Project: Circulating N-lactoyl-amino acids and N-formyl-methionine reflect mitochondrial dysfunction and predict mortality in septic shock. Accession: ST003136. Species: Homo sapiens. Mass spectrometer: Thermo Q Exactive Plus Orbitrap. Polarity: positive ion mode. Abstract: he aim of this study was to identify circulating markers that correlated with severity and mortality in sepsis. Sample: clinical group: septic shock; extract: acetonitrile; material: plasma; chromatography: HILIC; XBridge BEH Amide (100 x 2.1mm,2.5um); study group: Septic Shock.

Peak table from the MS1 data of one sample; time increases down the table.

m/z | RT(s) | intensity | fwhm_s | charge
156.102 | 100 | 1.8e5 | 15 | -
842.636 | 100 | 1.2e5 | 9 | -
548.371 | 101 | 7.6e5 | 6 | 1
464.312 | 101 | 2.6e5 | 5 | -
582.423 | 101 | 2.0e5 | 6 | -
536.371 | 101 | 1.9e5 | 6 | -
562.327 | 101 | 1.0e5 | 6 | -
279.159 | 101 | 8.1e4 | 11 | -
344.279 | 102 | 1.2e6 | 5 | 1
356.279 | 102 | 6.7e5 | 6 | -
438.297 | 102 | 5.6e5 | 4 | -
104.107 | 102 | 5.4e5 | 5 | -
125.000 | 102 | 4.8e5 | 5 | -
510.393 | 102 | 4.1e5 | 5 | 1
580.409 | 102 | 3.5e5 | 5 | -
366.264 | 102 | 3.2e5 | 5 | -
104.106 | 102 | 1.2e5 | 9 | -
498.218 | 102 | 1.1e5 | 8 | -
414.321 | 102 | 1.0e5 | 8 | -
84.044 | 102 | 1.0e5 | 12 | -
554.393 | 103 | 1.0e6 | 6 | 1
991.672 | 103 | 9.4e5 | 4 | -
508.340 | 103 | 4.8e5 | 5 | 1
578.392 | 103 | 4.1e5 | 5 | -
528.309 | 103 | 3.0e5 | 6 | -
534.295 | 103 | 2.9e5 | 7 | -
124.083 | 103 | 2.4e5 | 6 | -
100.112 | 103 | 1.4e5 | 17 | -
558.295 | 103 | 1.3e5 | 5 | -
743.292 | 103 | 1.2e5 | 7 | -
132.102 | 103 | 7.7e4 | 10 | -
350.115 | 103 | 7.7e4 | 8 | -
603.317 | 103 | 5.9e4 | 6 | -
482.360 | 104 | 1.2e6 | 6 | 1
416.316 | 104 | 4.3e5 | 6 | 1
504.308 | 104 | 1.8e5 | 5 | -
529.400 | 104 | 1.4e5 | 6 | -
440.337 | 104 | 9.4e4 | 5 | -
199.001 | 105 | 6.3e5 | 27 | -
184.060 | 105 | 6.1e5 | 7 | -
200.997 | 105 | 2.5e5 | 34 | -
897.773 | 105 | 1.3e5 | 11 | -
114.066 | 105 | 8.9e4 | 13 | -
877.803 | 105 | 8.5e4 | 7 | -
454.293 | 107 | 1.1e6 | 6 | 1
137.071 | 107 | 1.0e6 | 13 | 1
340.248 | 107 | 4.5e5 | 7 | 1
900.800 | 107 | 4.4e5 | 15 | -
195.113 | 107 | 4.1e5 | 7 | -
872.770 | 107 | 3.7e5 | 20 | 1
250.126 | 107 | 3.2e5 | 16 | -
898.784 | 107 | 3.0e5 | 20 | -
141.102 | 107 | 2.9e5 | 12 | -
875.788 | 107 | 2.4e5 | 15 | -
926.816 | 107 | 2.0e5 | 7 | -
582.245 | 107 | 1.8e5 | 15 | -
500.276 | 107 | 1.7e5 | 6 | -
86.096 | 107 | 1.7e5 | 9 | -
300.134 | 107 | 1.4e5 | 15 | -
924.800 | 107 | 1.3e5 | 7 | -
201.044 | 107 | 1.3e5 | 12 | -
928.831 | 107 | 1.2e5 | 7 | 1
492.308 | 107 | 1.1e5 | 6 | -
157.975 | 107 | 1.1e5 | 13 | -
171.113 | 107 | 1.1e5 | 11 | -
125.071 | 107 | 9.9e4 | 12 | -
139.988 | 107 | 5.7e4 | 7 | -
849.772 | 107 | 5.5e4 | 7 | -
468.308 | 108 | 8.7e5 | 7 | 1
392.125 | 108 | 3.0e5 | 12 | -
243.055 | 108 | 2.7e5 | 33 | -
218.092 | 108 | 2.3e5 | 13 | -
294.155 | 108 | 2.1e5 | 9 | -
285.124 | 108 | 1.9e5 | 17 | -
158.060 | 108 | 1.1e5 | 8 | -
194.118 | 108 | 1.0e5 | 14 | -
157.050 | 108 | 8.8e4 | 12 | -
154.086 | 108 | 8.5e4 | 8 | -
203.055 | 108 | 8.2e4 | 11 | -
846.752 | 108 | 7.1e4 | 6 | -
384.259 | 108 | 4.4e4 | 7 | -
249.097 | 109 | 3.7e5 | 11 | -
146.060 | 109 | 1.2e5 | 10 | -
405.367 | 109 | 1.1e5 | 5 | -
102.055 | 109 | 9.2e4 | 5 | -
410.135 | 109 | 9.1e4 | 7 | -
157.076 | 109 | 6.9e4 | 6 | -
97.040 | 109 | 6.5e4 | 8 | -
132.044 | 109 | 6.4e4 | 6 | -
185.044 | 109 | 5.6e4 | 7 | -
192.159 | 110 | 1.2e6 | 8 | -
518.336 | 110 | 7.3e5 | 6 | -
123.054 | 110 | 5.0e5 | 8 | -
434.311 | 110 | 3.8e5 | 13 | -
902.815 | 110 | 3.1e5 | 11 | -
86.060 | 110 | 1.1e5 | 7 | -
286.165 | 110 | 8.8e4 | 6 | -
207.049 | 110 | 8.7e4 | 5 | -
132.068 | 110 | 8.4e4 | 6 | -
225.999 | 111 | 1.3e6 | 12 | -
205.086 | 111 | 3.5e5 | 21 | -
901.804 | 111 | 2.8e5 | 16 | -
259.080 | 111 | 2.2e5 | 7 | -
874.784 | 113 | 4.7e5 | 30 | -
176.090 | 113 | 2.6e5 | 11 | -
223.053 | 114 | 6.8e5 | 22 | -
899.788 | 114 | 2.9e5 | 15 | -
126.012 | 114 | 1.6e5 | 8 | -
89.058 | 115 | 1.4e6 | 6 | -
503.306 | 115 | 1.2e6 | 22 | 1
461.314 | 115 | 7.6e5 | 17 | -
124.059 | 115 | 5.1e5 | 9 | -
436.290 | 115 | 2.9e5 | 12 | -
498.239 | 116 | 1.3e6 | 12 | -
373.262 | 116 | 8.6e5 | 14 | -
261.131 | 116 | 7.2e5 | 14 | -
520.366 | 116 | 7.0e5 | 15 | -
277.105 | 116 | 4.1e5 | 10 | -
388.002 | 116 | 4.0e5 | 6 | -
429.281 | 116 | 4.0e5 | 10 | -
673.340 | 116 | 3.7e5 | 17 | -
157.097 | 116 | 3.5e5 | 13 | -
344.015 | 116 | 3.2e5 | 17 | -
221.138 | 116 | 3.1e5 | 10 | -
473.307 | 117 | 4.5e5 | 10 | -
344.444 | 117 | 4.2e5 | 12 | -
391.284 | 117 | 3.0e5 | 10 | -
225.069 | 118 | 1.3e6 | 16 | -
212.149 | 118 | 1.3e6 | 12 | -
321.130 | 118 | 6.0e5 | 17 | -
657.366 | 118 | 5.0e5 | 10 | -
547.332 | 118 | 4.4e5 | 19 | -
133.083 | 118 | 3.0e5 | 16 | -
97.312 | 118 | 2.8e5 | 8 | -
102.344 | 118 | 1.9e5 | 13 | -
520.292 | 120 | 1.2e6 | 20 | -
97.062 | 120 | 9.3e5 | 17 | -
240.180 | 120 | 9.1e5 | 10 | -
570.317 | 120 | 8.5e5 | 16 | -
567.367 | 120 | 8.5e5 | 22 | -
108.068 | 120 | 6.7e5 | 19 | -
86.055 | 120 | 6.2e5 | 17 | -
388.513 | 120 | 5.8e5 | 13 | -
119.074 | 120 | 5.6e5 | 20 | -
592.390 | 120 | 5.2e5 | 21 | -
605.385 | 120 | 2.9e5 | 14 | -
75.049 | 120 | 2.8e5 | 13 | -
91.311 | 120 | 2.3e5 | 13 | -
613.340 | 121 | 1.3e6 | 14 | 1
629.314 | 121 | 1.1e6 | 13 | 1
217.105 | 121 | 4.9e5 | 17 | -
561.359 | 121 | 4.9e5 | 12 | -
298.097 | 121 | 2.4e5 | 9 | -
505.341 | 122 | 5.9e5 | 19 | -
432.581 | 122 | 4.5e5 | 14 | -
388.507 | 122 | 4.3e5 | 10 | -
499.234 | 122 | 4.2e5 | 17 | -
344.440 | 122 | 4.0e5 | 15 | -
411.181 | 122 | 2.6e5 | 17 | -
520.374 | 123 | 1.4e6 | 20 | -
548.364 | 123 | 1.3e6 | 22 | -
460.283 | 123 | 8.3e5 | 19 | -
432.328 | 123 | 7.2e5 | 19 | -
126.091 | 123 | 7.1e5 | 14 | -
520.385 | 123 | 5.3e5 | 16 | -
611.393 | 123 | 5.1e5 | 22 | -
476.362 | 123 | 4.8e5 | 9 | -
527.295 | 123 | 4.4e5 | 31 | -
388.303 | 123 | 4.2e5 | 8 | -
130.081 | 123 | 3.6e5 | 20 | -
417.259 | 123 | 3.5e5 | 8 | -
72.488 | 123 | 3.5e5 | 14 | -
83.060 | 123 | 2.6e5 | 21 | -
811.603 | 123 | 2.5e5 | 14 | -
432.241 | 124 | 8.6e5 | 20 | -
168.123 | 124 | 5.4e5 | 13 | -
376.130 | 124 | 3.2e5 | 9 | -
399.139 | 124 | 3.0e5 | 13 | -
72.600 | 124 | 1.8e5 | 15 | -
327.712 | 125 | 2.5e5 | 13 | -
387.995 | 126 | 4.9e5 | 17 | -
318.196 | 126 | 4.2e5 | 18 | -
431.978 | 126 | 3.7e5 | 20 | -
872.769 | 126 | 3.0e5 | 5 | -
300.142 | 126 | 1.7e5 | 9 | -
141.087 | 126 | 1.7e5 | 8 | -
370.735 | 128 | 6.6e5 | 15 | -
393.131 | 128 | 5.6e5 | 21 | -
336.226 | 128 | 5.0e5 | 15 | -
125.107 | 128 | 2.7e5 | 9 | -
368.279 | 128 | 2.6e5 | 8 | -
901.803 | 128 | 2.2e5 | 9 | -
467.803 | 129 | 1.8e5 | 8 | -
570.354 | 130 | 2.3e5 | 10 | -
348.723 | 131 | 1.5e6 | 21 | 2
169.097 | 131 | 1.4e6 | 19 | 1
155.081 | 131 | 7.2e5 | 10 | -
194.066 | 131 | 4.8e5 | 24 | -
392.749 | 131 | 3.2e5 | 8 | -
489.314 | 131 | 3.1e5 | 22 | -
